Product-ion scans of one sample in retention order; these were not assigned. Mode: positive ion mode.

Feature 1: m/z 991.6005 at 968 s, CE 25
# Peak m/z	Int.
152.1707	80
336.8356	95
337.8069	73
557.1677	84
609.7886	85
643.7936	82
991.5922	999

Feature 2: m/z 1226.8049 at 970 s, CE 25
# Peak m/z	Int.
206.2005	563
259.1681	873
390.3245	604
565.6909	601
733.2549	747
869.2916	700
892.1998	605
1129.9092	999

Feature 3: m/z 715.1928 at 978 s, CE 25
# Peak m/z	Int.
121.0280	674
190.1958	139
244.1249	157
316.1029	139
383.6698	149
427.3829	158
559.8318	140
597.3091	137
697.1852	999
700.1420	148

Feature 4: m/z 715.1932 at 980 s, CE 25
# Peak m/z	Int.
100.9407	128
121.0279	999
248.9915	120
275.1302	151
308.0963	121
417.9089	143
462.1317	142
486.5457	155
697.1813	981

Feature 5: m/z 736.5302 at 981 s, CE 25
# Peak m/z	Int.
136.9325	86
164.1036	75
253.2180	81
265.0089	78
418.1574	82
435.1962	81
640.5529	105
682.1029	77
736.5308	999

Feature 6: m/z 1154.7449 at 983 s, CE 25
# Peak m/z	Int.
427.1988	694
476.5385	726
586.7630	837
639.1820	704
745.2991	954
747.3990	819
788.6695	719
984.4462	797
1116.8031	876
1129.8928	999

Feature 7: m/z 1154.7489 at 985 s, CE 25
# Peak m/z	Int.
381.8897	504
569.8268	623
711.3488	671
726.9815	653
741.0696	647
745.2789	802
801.3465	766
825.2821	577
1129.8727	999

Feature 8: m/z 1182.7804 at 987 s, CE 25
# Peak m/z	Int.
225.2798	519
405.2411	580
413.7694	505
448.9838	683
458.0082	489
468.3108	587
714.0868	623
829.5560	491
1106.7167	509
1129.8800	999

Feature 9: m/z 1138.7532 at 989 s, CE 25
# Peak m/z	Int.
120.8594	256
129.9574	276
387.1088	257
441.1169	268
563.2265	792
619.2949	541
675.3481	616
729.2802	687
731.4101	999
995.7292	333

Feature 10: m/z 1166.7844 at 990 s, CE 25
# Peak m/z	Int.
100.0398	484
154.1273	452
173.1611	472
178.1278	468
196.9426	505
329.3381	556
486.8422	514
647.3499	513
1129.9095	909
1166.7933	999

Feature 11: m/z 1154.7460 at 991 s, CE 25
# Peak m/z	Int.
105.0978	494
199.7855	508
244.8489	455
250.0773	526
314.8275	448
318.9339	612
343.6505	466
346.8041	617
1010.0045	481
1129.9202	999

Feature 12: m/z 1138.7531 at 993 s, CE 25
# Peak m/z	Int.
272.1576	270
287.1257	261
497.9826	301
563.2231	920
619.2861	551
675.3531	999
729.2805	546
731.4196	959
843.5337	297
1129.9083	394

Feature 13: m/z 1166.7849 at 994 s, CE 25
# Peak m/z	Int.
181.9328	461
252.1427	451
334.7193	480
518.8146	521
528.0358	487
797.1658	443
1106.6293	625
1129.9137	999
1130.9828	437
1166.7853	872

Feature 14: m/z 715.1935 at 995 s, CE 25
# Peak m/z	Int.
107.1367	116
121.0279	999
305.0617	125
336.3293	113
340.0795	125
460.0479	128
460.6721	137
562.5023	121
615.1479	122
697.1805	961

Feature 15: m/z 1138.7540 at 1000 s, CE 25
# Peak m/z	Int.
142.8633	596
194.9280	660
294.9779	610
302.0567	651
731.4177	835
840.6155	625
891.7136	588
1077.8041	891
1106.5748	709
1129.8352	999

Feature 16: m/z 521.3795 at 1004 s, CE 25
# Peak m/z	Int.
115.9396	40
159.8556	35
194.9901	34
240.0426	38
251.8957	34
355.2825	97
450.2213	37
459.0482	38
479.0324	40
521.3799	999

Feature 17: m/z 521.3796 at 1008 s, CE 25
# Peak m/z	Int.
112.1010	66
146.1088	60
221.9554	56
275.2351	61
406.3660	59
421.9394	65
431.6868	62
433.5273	81
488.5095	62
521.3799	999

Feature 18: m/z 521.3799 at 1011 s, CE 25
# Peak m/z	Int.
148.8380	87
190.8921	89
280.0424	94
285.7007	98
290.8065	83
396.2777	79
417.2210	81
521.3792	999

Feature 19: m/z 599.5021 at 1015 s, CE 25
# Peak m/z	Int.
196.0699	94
262.7087	65
280.9308	79
578.4563	64
599.5026	999

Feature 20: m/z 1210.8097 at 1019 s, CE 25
# Peak m/z	Int.
103.9871	259
177.2072	305
202.9108	287
237.0690	277
238.2474	287
259.1678	999
567.4196	294
837.5643	268
1129.0177	301
1129.9021	510

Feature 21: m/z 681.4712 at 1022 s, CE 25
# Peak m/z	Int.
119.0851	999
124.8874	26
232.1219	24
355.0213	28
370.1837	30
388.3313	34
411.6667	28
470.0655	27
651.0707	26
681.4690	149

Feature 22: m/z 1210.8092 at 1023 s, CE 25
# Peak m/z	Int.
229.9385	149
245.1807	135
259.1687	999
491.0181	145
545.2020	164
586.7270	137
587.3491	157
633.0778	140
676.4789	138
1129.9061	183

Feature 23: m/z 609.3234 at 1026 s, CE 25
# Peak m/z	Int.
112.9589	36
123.0431	36
364.8648	35
609.3242	999

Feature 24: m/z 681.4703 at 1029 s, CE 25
# Peak m/z	Int.
119.0850	999
135.0368	49
178.8238	51
209.9871	49
216.1062	44
305.7538	54
462.9586	60
482.3013	60
670.4254	52
681.4676	118

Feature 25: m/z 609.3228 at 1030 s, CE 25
# Peak m/z	Int.
100.9240	50
172.1602	58
229.7771	50
328.7942	47
431.9655	53
439.6721	54
497.4312	58
609.3230	999

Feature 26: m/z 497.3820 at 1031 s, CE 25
# Peak m/z	Int.
150.1852	115
226.8259	131
246.1344	132
248.9199	116
360.0115	122
370.4080	122
381.6750	124
382.9756	126
461.6985	110
497.3826	999

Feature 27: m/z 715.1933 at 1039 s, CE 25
# Peak m/z	Int.
121.0277	953
189.8741	125
306.0567	141
400.8622	124
478.4676	122
522.8871	125
581.6633	130
599.5050	236
647.7974	139
697.1826	999

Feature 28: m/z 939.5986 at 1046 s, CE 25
# Peak m/z	Int.
200.8546	54
309.2103	55
330.1240	54
377.0829	52
392.6873	53
580.1870	54
640.7737	61
790.3444	51
795.7427	52
939.5981	999

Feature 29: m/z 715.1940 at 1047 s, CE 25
# Peak m/z	Int.
121.0279	717
192.1821	161
192.2296	131
200.8956	130
348.9859	150
411.8757	135
613.5340	146
672.3881	126
697.1833	999
713.2235	188

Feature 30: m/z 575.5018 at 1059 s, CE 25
# Peak m/z	Int.
110.0905	77
218.8001	85
253.7140	107
314.0712	73
326.1096	74
327.7733	82
331.6704	75
450.0095	94
521.2781	95
575.5031	999

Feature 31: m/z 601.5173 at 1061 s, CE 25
# Peak m/z	Int.
109.1008	75
426.4417	42
544.3815	39
601.5183	999

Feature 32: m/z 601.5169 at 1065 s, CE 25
# Peak m/z	Int.
129.9023	33
175.0927	30
191.0917	29
204.1781	34
275.0005	29
288.9461	28
309.9571	31
441.9254	30
599.4943	46
601.5182	999

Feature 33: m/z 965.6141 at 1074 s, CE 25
# Peak m/z	Int.
174.2236	58
222.0571	65
311.1642	67
409.8410	79
437.8318	59
465.9806	61
530.1401	54
578.7101	72
756.2134	76
965.6137	999

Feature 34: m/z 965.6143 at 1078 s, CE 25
# Peak m/z	Int.
225.7864	116
335.6926	89
419.4993	78
650.8229	99
965.6126	999

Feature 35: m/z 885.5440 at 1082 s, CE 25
# Peak m/z	Int.
121.0277	360
213.0537	321
283.0173	999
301.9901	235
513.8560	252
722.7167	258
756.1300	257
773.4504	262
883.2443	482
885.5513	687

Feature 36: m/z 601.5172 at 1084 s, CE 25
# Peak m/z	Int.
103.9617	48
106.8615	45
114.8623	52
126.9668	54
234.2257	48
265.2544	59
306.3362	57
400.1365	61
599.4995	73
601.5181	999

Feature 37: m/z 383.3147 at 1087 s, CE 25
# Peak m/z	Int.
189.0174	67
251.8982	63
299.6983	68
370.3071	68
383.3143	999

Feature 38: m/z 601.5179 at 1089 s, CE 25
# Peak m/z	Int.
129.8596	61
191.0101	67
218.1472	66
244.9745	83
531.2831	66
601.5173	999

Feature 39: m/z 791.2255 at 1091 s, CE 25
# Peak m/z	Int.
121.0276	999
156.1154	197
213.0551	313
214.0424	205
283.3029	234
380.8761	194
423.0126	210
572.4914	194
725.2897	196
791.2244	971

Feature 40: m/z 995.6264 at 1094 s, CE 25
# Peak m/z	Int.
162.8845	68
281.2297	62
302.7569	55
471.2350	62
727.7657	63
918.4515	57
995.6238	999

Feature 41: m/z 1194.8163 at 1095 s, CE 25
# Peak m/z	Int.
238.8511	585
326.9427	564
378.7861	594
565.8204	518
572.6363	507
619.2902	776
675.3417	999
731.4084	714
772.0316	523
1129.8943	832

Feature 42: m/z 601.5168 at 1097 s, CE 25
# Peak m/z	Int.
136.8860	112
221.9168	110
238.0941	118
360.0647	117
364.7371	112
447.2134	105
458.1137	122
466.9207	107
601.5170	999

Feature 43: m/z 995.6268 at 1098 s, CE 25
# Peak m/z	Int.
219.1333	106
307.1778	103
395.1878	102
418.9044	97
456.2718	97
546.9382	121
609.5139	100
744.7894	124
763.9103	98
995.6273	999

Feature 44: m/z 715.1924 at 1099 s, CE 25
# Peak m/z	Int.
121.0279	999
265.2503	108
309.3226	126
329.3601	114
419.0722	125
437.9707	110
593.1243	136
661.0829	122
697.1847	747

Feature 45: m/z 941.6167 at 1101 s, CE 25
# Peak m/z	Int.
168.1750	34
251.8460	37
310.1402	36
351.9624	36
375.7825	40
502.6023	39
587.9919	41
635.9648	44
663.5601	43
941.6142	999

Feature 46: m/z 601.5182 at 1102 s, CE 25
# Peak m/z	Int.
137.9790	130
223.8591	131
256.8510	131
302.2625	131
423.4773	128
444.4398	119
471.8276	150
488.1461	160
547.8292	135
601.5181	999

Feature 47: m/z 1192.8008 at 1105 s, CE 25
# Peak m/z	Int.
133.0029	149
133.9955	160
259.1677	999
345.0148	163
362.6521	181
431.3378	180
512.2599	162
537.2394	150
573.2993	172
1129.8687	402

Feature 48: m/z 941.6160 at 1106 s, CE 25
# Peak m/z	Int.
191.1069	55
197.2262	56
235.9906	51
290.2874	59
303.7917	54
341.1105	50
387.0331	69
406.1309	51
795.8169	55
941.6131	999

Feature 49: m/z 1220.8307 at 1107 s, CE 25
# Peak m/z	Int.
204.1341	76
259.1683	999
534.7593	67
568.8045	69
692.1852	73
856.5320	66
940.1290	68
1129.9100	155
1177.5527	70
1220.8290	151

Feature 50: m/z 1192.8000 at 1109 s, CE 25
# Peak m/z	Int.
225.8616	228
259.1678	999
261.2164	199
445.0782	219
461.6917	213
546.6566	294
615.1682	220
810.2316	217
1106.6356	323
1129.8931	306

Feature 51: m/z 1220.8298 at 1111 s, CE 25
# Peak m/z	Int.
211.2077	130
259.1677	999
292.1640	142
635.2949	138
676.8247	155
698.0692	146
919.6767	134
942.7874	135
1129.8904	292
1142.1057	143

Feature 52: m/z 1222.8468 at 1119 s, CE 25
# Peak m/z	Int.
135.8716	52
259.1684	51
563.2259	43
619.2865	28
675.3495	36
729.2855	35
731.4150	52
785.3499	27
787.4713	15
1222.8469	999

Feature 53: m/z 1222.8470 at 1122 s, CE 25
# Peak m/z	Int.
135.8716	55
259.1678	31
563.2242	30
619.2897	27
675.3501	30
729.2845	30
731.4111	49
785.3464	37
787.4668	19
1222.8456	999

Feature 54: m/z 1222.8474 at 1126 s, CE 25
# Peak m/z	Int.
135.8715	50
259.1687	18
563.2257	31
619.2964	20
675.3509	26
729.2827	27
731.4103	33
785.3568	22
1129.9390	20
1222.8464	999

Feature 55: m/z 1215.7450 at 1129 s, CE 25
# Peak m/z	Int.
135.0824	46
377.2970	15
407.0202	14
411.8900	14
575.9191	14
580.8589	14
858.6400	16
1129.9105	29
1138.8368	15
1215.7437	999

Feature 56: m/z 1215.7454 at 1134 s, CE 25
# Peak m/z	Int.
135.0814	42
165.0939	37
251.8547	35
300.1201	37
408.0102	41
464.2530	41
495.2204	36
730.3912	35
1129.9042	53
1215.7465	999

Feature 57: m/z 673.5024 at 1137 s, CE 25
# Peak m/z	Int.
165.1269	69
235.1681	48
273.3115	35
291.2314	999
309.2430	43
347.2598	106
365.2687	355
414.0464	36
655.4852	70
673.5019	670

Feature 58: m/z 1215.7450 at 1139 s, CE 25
# Peak m/z	Int.
135.9488	66
333.6670	89
371.7711	72
378.9203	95
622.7253	82
726.0579	76
949.9587	77
995.2363	78
1129.9011	113
1215.7427	999

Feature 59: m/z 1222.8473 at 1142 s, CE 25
# Peak m/z	Int.
200.0439	125
203.8046	125
423.3125	142
502.0785	124
549.1973	135
647.3607	145
649.1707	150
807.2701	133
1129.9160	220
1222.8485	999

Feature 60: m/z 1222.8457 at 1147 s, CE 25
# Peak m/z	Int.
213.1559	233
314.1211	227
315.1548	225
443.3877	243
493.5070	219
636.6349	233
650.1959	241
948.3203	214
1129.8817	399
1222.8474	999

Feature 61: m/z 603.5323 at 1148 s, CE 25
# Peak m/z	Int.
141.9381	37
178.1003	41
178.1150	38
180.8935	48
189.1406	44
239.8231	44
389.8384	38
538.2725	42
601.5198	87
603.5327	999

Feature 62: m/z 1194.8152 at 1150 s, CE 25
# Peak m/z	Int.
563.2247	762
619.2873	430
675.3558	463
729.2845	956
731.4074	999
785.3419	511
787.4739	384
841.4170	367
1129.9009	521
1146.5511	259

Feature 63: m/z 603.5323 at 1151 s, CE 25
# Peak m/z	Int.
173.0647	46
188.1235	50
195.0768	49
248.9222	50
263.1997	48
350.2339	51
455.9259	64
489.9509	52
601.5152	133
603.5328	999

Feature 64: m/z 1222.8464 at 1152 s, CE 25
# Peak m/z	Int.
172.1170	584
255.2898	454
269.2716	433
436.9014	478
509.2413	499
522.9370	478
885.1407	468
1036.2305	456
1129.9114	776
1222.8522	999

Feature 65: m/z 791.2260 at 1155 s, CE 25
# Peak m/z	Int.
121.0277	838
213.0534	450
214.1655	160
298.1046	163
330.3412	156
338.1376	164
597.6140	156
754.9414	143
789.2127	212
791.2232	999

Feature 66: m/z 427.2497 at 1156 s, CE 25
# Peak m/z	Int.
342.7346	106
348.7740	82
384.6921	104
427.2504	999

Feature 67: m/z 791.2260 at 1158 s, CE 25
# Peak m/z	Int.
121.0280	921
162.0057	156
213.0550	296
274.1756	153
345.3027	177
371.0665	187
445.1865	161
697.1855	258
789.2078	277
791.2244	999

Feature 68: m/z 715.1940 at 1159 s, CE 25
# Peak m/z	Int.
121.0280	980
281.9542	154
335.6612	143
430.9101	145
442.3238	167
566.0719	191
575.6285	185
593.2499	174
697.1859	999

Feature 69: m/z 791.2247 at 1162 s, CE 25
# Peak m/z	Int.
121.0276	999
169.8827	161
213.0542	697
239.0999	177
355.4139	163
389.1533	161
440.9103	162
480.2687	176
789.2008	337
791.2237	958

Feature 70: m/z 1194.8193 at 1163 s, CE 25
# Peak m/z	Int.
113.8665	682
178.7817	691
215.0792	748
385.7078	799
706.6454	805
939.1958	748
1106.6877	999
1112.7623	806

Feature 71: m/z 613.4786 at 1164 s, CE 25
# Peak m/z	Int.
116.1519	70
224.8356	77
244.2392	70
288.1264	71
375.8414	79
402.0962	76
453.4980	68
480.4631	72
569.7272	71
613.4785	999

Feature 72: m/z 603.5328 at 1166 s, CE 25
# Peak m/z	Int.
111.0044	99
128.9979	84
306.1183	76
497.9379	87
601.5167	204
603.5328	999

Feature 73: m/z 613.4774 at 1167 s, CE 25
# Peak m/z	Int.
105.0134	73
149.1216	82
180.9035	90
234.8785	86
244.1151	87
265.2755	78
557.3112	95
613.4792	999

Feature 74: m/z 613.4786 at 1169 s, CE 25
# Peak m/z	Int.
164.0900	127
273.9428	106
280.1549	109
281.8434	108
359.8811	106
502.8428	117
529.8893	135
542.9995	105
604.4955	105
613.4785	999

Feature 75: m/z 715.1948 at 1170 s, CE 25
# Peak m/z	Int.
121.0279	999
164.9563	126
272.1789	127
318.9486	132
372.9833	148
429.1094	116
663.6038	126
697.1849	914
709.2346	157
713.2173	147

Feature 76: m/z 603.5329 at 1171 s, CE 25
# Peak m/z	Int.
133.8518	106
167.8729	115
248.8084	115
292.7220	118
340.7608	127
356.2230	118
380.1327	120
460.3133	107
601.5193	171
603.5330	999

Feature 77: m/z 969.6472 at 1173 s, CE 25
# Peak m/z	Int.
107.8486	32
116.0534	21
182.7918	23
322.9309	28
343.2579	22
477.1057	22
566.9148	21
969.6442	999

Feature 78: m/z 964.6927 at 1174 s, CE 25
# Peak m/z	Int.
225.2487	715
259.9185	757
343.8463	777
359.9428	711
382.0159	686
605.5544	999
692.9171	757
698.6766	739
703.7251	740
755.1326	709

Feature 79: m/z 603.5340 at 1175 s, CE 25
# Peak m/z	Int.
100.8722	117
101.9513	118
105.8752	129
131.8755	134
164.0681	150
269.8531	179
340.1177	130
601.5188	167
603.5329	999

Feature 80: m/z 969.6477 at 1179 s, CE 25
# Peak m/z	Int.
102.0787	17
218.9088	21
312.1467	21
612.4112	24
685.3750	42
746.6432	24
760.6971	22
969.6443	999

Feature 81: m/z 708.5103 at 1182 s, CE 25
# Peak m/z	Int.
439.2033	23
495.2645	297
551.3273	489
607.3895	628
663.4520	999
708.5098	195

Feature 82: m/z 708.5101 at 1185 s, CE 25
# Peak m/z	Int.
495.2646	236
551.3277	399
607.3901	545
663.4525	999
708.5101	210

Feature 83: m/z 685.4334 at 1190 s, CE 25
# Peak m/z	Int.
685.4352	999

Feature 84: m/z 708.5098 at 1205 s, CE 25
# Peak m/z	Int.
495.2642	274
551.3273	445
567.3253	22
607.3896	565
663.4519	999
679.4401	22
708.5120	178

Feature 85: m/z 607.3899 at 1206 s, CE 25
# Peak m/z	Int.
292.3077	87
365.4436	84
379.2304	84
439.2042	199
495.2656	999
545.8788	88
551.3290	739
604.5701	76
605.5518	905
607.3907	777

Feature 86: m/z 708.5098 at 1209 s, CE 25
# Peak m/z	Int.
225.0367	21
402.0323	25
439.1953	29
495.2652	305
543.2715	23
551.3279	462
607.3899	513
663.4520	999
672.9973	26
708.5128	223

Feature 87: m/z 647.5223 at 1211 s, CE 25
# Peak m/z	Int.
169.1628	134
179.8048	164
233.8134	140
250.0507	131
250.1311	132
291.2309	999
339.2886	646
365.2663	436
603.8669	130
647.5236	918

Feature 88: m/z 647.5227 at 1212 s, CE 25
# Peak m/z	Int.
138.9850	146
254.0129	185
276.7280	152
291.2313	999
318.3588	162
339.2879	531
365.2685	280
509.9760	158
629.5264	203
647.5242	895

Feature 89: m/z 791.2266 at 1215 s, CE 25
# Peak m/z	Int.
121.0278	825
163.0855	169
213.0540	587
248.0269	121
341.0500	121
358.9325	125
377.7825	128
685.7963	137
789.2034	316
791.2240	999

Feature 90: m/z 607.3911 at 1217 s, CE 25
# Peak m/z	Int.
152.0127	116
279.9162	116
374.8265	116
400.2603	114
495.2644	678
501.4427	131
551.3293	566
568.3428	121
605.5344	999
607.3890	735

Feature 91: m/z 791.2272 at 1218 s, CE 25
# Peak m/z	Int.
121.0278	864
213.0538	468
393.2189	146
480.2206	159
488.9488	147
531.7397	144
615.0543	134
697.1793	237
789.2144	343
791.2265	999

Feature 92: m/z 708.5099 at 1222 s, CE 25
# Peak m/z	Int.
495.2660	87
551.3269	217
607.3895	426
663.4520	999
706.4684	49
708.5090	28

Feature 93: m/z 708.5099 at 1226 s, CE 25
# Peak m/z	Int.
211.1802	21
225.7792	21
243.8216	20
495.2661	64
551.3260	189
607.3893	350
663.4517	999
706.4565	44
708.5051	33

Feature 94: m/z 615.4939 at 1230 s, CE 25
# Peak m/z	Int.
102.9308	8
151.1246	8
282.8964	9
309.8924	9
359.2568	12
592.6570	11
615.4945	999

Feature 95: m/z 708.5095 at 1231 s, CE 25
# Peak m/z	Int.
274.1554	47
277.7756	40
392.7460	48
495.2652	88
551.3268	250
607.3892	371
635.1614	43
663.4521	999
680.4758	50
706.4637	68

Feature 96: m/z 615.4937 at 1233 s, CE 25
# Peak m/z	Int.
120.0761	10
122.1482	9
216.1296	9
313.9088	10
359.2507	11
585.6253	12
615.4942	999

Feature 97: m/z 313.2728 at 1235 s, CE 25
# Peak m/z	Int.
109.0643	27
177.5188	31
193.3373	33
204.5581	27
313.2734	999

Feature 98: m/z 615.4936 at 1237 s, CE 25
# Peak m/z	Int.
143.8203	20
281.0879	17
296.7398	18
341.1835	20
378.2234	18
409.8885	17
453.1779	17
480.9238	16
615.4940	999

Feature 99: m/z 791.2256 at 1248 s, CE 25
# Peak m/z	Int.
121.0277	997
213.0542	587
366.9954	141
381.6742	139
410.4433	144
701.7495	150
737.3502	139
749.6667	165
789.2106	310
791.2256	999

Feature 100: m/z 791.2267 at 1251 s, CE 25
# Peak m/z	Int.
121.0277	814
213.0529	398
404.0113	117
404.2101	154
511.2383	132
581.6235	113
600.2028	145
697.1757	155
789.2041	331
791.2248	999

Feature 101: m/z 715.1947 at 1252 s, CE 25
# Peak m/z	Int.
121.0280	952
205.7812	181
252.2971	152
259.0466	157
261.8928	181
346.1197	172
553.5420	158
588.4476	134
684.8177	158
697.1845	999

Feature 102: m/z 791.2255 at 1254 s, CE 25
# Peak m/z	Int.
121.0277	935
125.0746	112
213.0538	451
260.0100	110
524.4984	132
529.2669	125
620.3382	128
697.1787	230
789.2033	225
791.2198	999

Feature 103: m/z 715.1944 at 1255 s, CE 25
# Peak m/z	Int.
103.0709	122
121.0279	916
175.8490	135
253.7840	142
371.0169	162
381.9591	134
467.7437	130
621.1145	177
697.1830	999

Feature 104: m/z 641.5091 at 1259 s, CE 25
# Peak m/z	Int.
113.8803	35
121.1601	42
147.1894	50
199.8864	42
201.2391	34
278.0257	38
304.1365	45
326.8014	42
504.3822	40
641.5098	999

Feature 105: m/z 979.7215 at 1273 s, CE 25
# Peak m/z	Int.
123.1380	294
162.9852	295
280.0167	339
289.2149	510
291.2311	568
307.2241	999
363.2402	332
471.0716	370
671.4823	944
961.7232	364

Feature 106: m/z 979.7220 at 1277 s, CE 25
# Peak m/z	Int.
173.8345	233
289.2176	343
291.2312	999
300.1071	245
307.2257	883
605.6251	236
653.4665	279
655.4946	257
671.4857	878
961.7047	337

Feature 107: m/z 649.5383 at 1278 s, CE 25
# Peak m/z	Int.
176.1793	115
291.2313	999
341.3040	547
365.2695	405
393.7404	119
395.3857	116
418.0025	108
529.6035	129
631.5259	240
649.5378	990

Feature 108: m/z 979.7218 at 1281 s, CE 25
# Peak m/z	Int.
136.0618	295
289.2151	485
291.2304	999
307.2246	863
461.3756	287
610.3098	370
655.4896	374
671.4844	670
715.4066	277
961.7205	417

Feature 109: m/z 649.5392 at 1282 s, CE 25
# Peak m/z	Int.
140.0552	132
143.9263	161
271.8612	134
291.2325	999
334.2234	141
341.3037	381
365.2687	425
371.2864	177
647.6614	178
649.5409	723

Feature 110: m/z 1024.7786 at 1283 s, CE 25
# Peak m/z	Int.
115.1500	762
144.1245	837
154.8034	813
341.2102	999
347.0126	886
426.0244	867
494.6719	882
556.5405	884
723.2956	948
956.0784	987

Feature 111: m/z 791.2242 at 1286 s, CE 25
# Peak m/z	Int.
121.0277	864
129.9839	130
154.1607	147
213.0553	489
426.0113	125
544.0313	126
708.1212	144
789.2050	280
791.2227	999

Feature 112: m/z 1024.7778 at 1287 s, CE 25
# Peak m/z	Int.
124.9202	856
143.8246	781
296.3199	802
449.2557	911
494.2838	821
508.9605	999
646.7251	827
676.3934	793
712.3505	823
876.0939	831

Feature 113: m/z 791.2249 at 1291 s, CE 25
# Peak m/z	Int.
121.0277	999
148.0328	125
184.1842	127
213.0538	607
395.1189	135
526.5951	127
673.1868	130
783.3212	145
789.2029	248
791.2260	955

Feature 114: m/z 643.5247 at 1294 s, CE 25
# Peak m/z	Int.
114.9190	37
122.1659	40
138.0315	47
198.0102	43
204.1557	43
342.1507	35
353.1694	39
520.8198	40
643.5266	999

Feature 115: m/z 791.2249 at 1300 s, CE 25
# Peak m/z	Int.
121.0276	793
193.1794	109
195.0263	101
213.0538	359
248.0501	111
493.3830	109
619.4543	108
697.1778	149
789.2096	199
791.2238	999

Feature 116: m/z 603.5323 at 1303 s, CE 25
# Peak m/z	Int.
109.1005	38
113.8501	29
182.1216	32
281.2226	29
281.6995	29
297.1136	30
333.7480	30
349.8040	31
441.9745	30
603.5336	999

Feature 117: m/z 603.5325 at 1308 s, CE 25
# Peak m/z	Int.
120.8701	39
198.9249	37
270.2581	42
301.2239	46
312.8261	36
319.0400	33
467.0162	31
603.5336	999

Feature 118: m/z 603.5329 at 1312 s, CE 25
# Peak m/z	Int.
145.9887	50
151.8203	57
251.2502	53
287.1337	53
315.3768	60
437.0849	62
489.1209	59
540.8795	62
571.5284	66
603.5339	999

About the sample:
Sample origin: Hevea pauciflora
Mass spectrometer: Thermo LTQ XL
Sample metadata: method: positive mode, reversed phase C18; material: latex; chromatography: Reversed phase; CERI L-column3 C18 Metal-Free column (100 x 2mm, 2µm); sample source: Latex; species: H. pauciflora
Project: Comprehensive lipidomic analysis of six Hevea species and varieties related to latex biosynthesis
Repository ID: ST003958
